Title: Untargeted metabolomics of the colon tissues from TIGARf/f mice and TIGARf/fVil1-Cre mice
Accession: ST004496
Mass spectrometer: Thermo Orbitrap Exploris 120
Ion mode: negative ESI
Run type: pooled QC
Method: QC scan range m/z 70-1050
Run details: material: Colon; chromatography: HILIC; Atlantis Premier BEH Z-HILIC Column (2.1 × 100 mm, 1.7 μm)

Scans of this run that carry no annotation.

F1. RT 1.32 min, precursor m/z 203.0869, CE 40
(203.087, 1000),(59.014, 990),(201.072, 272),(99.974, 35),(54.935, 33)

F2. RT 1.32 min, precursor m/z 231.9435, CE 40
(202.079, 1000),(203.087, 859),(61.988, 314),(201.072, 270),(146.966, 96),(202.978, 41)

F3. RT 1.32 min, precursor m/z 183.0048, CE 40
(183.005, 1000),(61.988, 479),(153.006, 341),(83.025, 337)

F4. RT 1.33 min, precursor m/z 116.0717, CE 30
(116.072, 1000),(99.926, 177)

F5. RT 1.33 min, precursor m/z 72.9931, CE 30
(72.993, 1000),(58.736, 246)

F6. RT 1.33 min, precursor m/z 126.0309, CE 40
(126.031, 1000),(90.163, 204),(124.387, 193),(120.856, 192),(50.328, 188),(87.676, 185),(50.510, 182),(56.598, 173),(54.842, 170)

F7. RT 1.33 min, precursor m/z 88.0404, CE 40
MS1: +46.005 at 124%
(88.040, 1000),(59.573, 35),(55.139, 30),(64.837, 26)

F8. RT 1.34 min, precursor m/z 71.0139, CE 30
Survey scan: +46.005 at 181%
(71.014, 1000),(51.075, 158)

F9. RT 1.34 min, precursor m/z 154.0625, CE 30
(112.051, 1000),(146.261, 760),(68.649, 735),(115.902, 730),(105.457, 721)

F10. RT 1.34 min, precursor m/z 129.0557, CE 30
(108.992, 1000),(106.456, 857)

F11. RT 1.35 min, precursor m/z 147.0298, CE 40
(61.988, 1000)

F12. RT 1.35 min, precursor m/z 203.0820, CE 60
(59.014, 1000),(201.072, 219)

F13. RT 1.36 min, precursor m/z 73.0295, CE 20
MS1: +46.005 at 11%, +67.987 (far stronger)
(63.324, 1000)

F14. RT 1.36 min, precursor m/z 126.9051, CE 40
(126.905, 1000),(59.014, 24)

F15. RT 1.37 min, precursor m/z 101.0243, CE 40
(83.681, 1000),(81.092, 968),(55.751, 944),(80.283, 929),(52.477, 913),(82.491, 878),(71.756, 858)

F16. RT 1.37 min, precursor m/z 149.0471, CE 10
(149.047, 1000),(63.993, 650),(61.988, 515)

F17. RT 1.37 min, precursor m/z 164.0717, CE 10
(164.072, 1000),(68.389, 542),(52.091, 520)

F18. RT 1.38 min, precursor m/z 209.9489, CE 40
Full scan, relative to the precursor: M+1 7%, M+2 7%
(203.087, 1000),(202.079, 996),(61.988, 729),(201.073, 286),(209.950, 274),(84.991, 233),(68.004, 54),(140.112, 46)

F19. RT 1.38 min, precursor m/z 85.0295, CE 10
(85.030, 1000),(57.993, 914),(53.083, 213)

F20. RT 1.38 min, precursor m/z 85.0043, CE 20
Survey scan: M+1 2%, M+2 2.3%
(60.548, 1000),(53.115, 954)

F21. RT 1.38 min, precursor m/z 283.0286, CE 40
(202.079, 1000),(203.087, 927),(59.014, 325),(201.072, 301),(201.026, 237),(222.171, 48),(118.970, 45),(85.990, 42),(237.950, 41)

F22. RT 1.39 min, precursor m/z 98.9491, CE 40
(98.949, 1000),(59.014, 49)

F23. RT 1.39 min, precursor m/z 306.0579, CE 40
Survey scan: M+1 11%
(202.079, 1000),(203.088, 905),(201.072, 294),(61.988, 82),(59.014, 46),(60.017, 42)

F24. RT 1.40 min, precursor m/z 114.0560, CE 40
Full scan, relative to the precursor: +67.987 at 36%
(114.056, 1000),(106.135, 135),(59.864, 133),(75.973, 125),(51.392, 111)

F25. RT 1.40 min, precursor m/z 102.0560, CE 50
(61.989, 1000),(75.128, 798)

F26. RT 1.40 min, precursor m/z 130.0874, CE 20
(130.087, 1000),(61.988, 193),(67.196, 63),(119.239, 59),(62.452, 57),(73.553, 47)

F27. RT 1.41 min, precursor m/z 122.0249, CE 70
(61.988, 1000),(76.998, 72),(99.703, 66)

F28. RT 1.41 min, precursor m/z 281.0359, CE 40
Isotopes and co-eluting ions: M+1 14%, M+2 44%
(202.079, 1000),(203.087, 952),(201.071, 300),(116.972, 68),(149.961, 35)

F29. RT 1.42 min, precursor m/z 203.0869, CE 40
(59.014, 1000),(203.087, 883),(201.073, 301),(150.829, 40),(60.017, 35)

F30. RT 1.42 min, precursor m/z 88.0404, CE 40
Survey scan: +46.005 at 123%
(88.040, 1000),(50.804, 28)
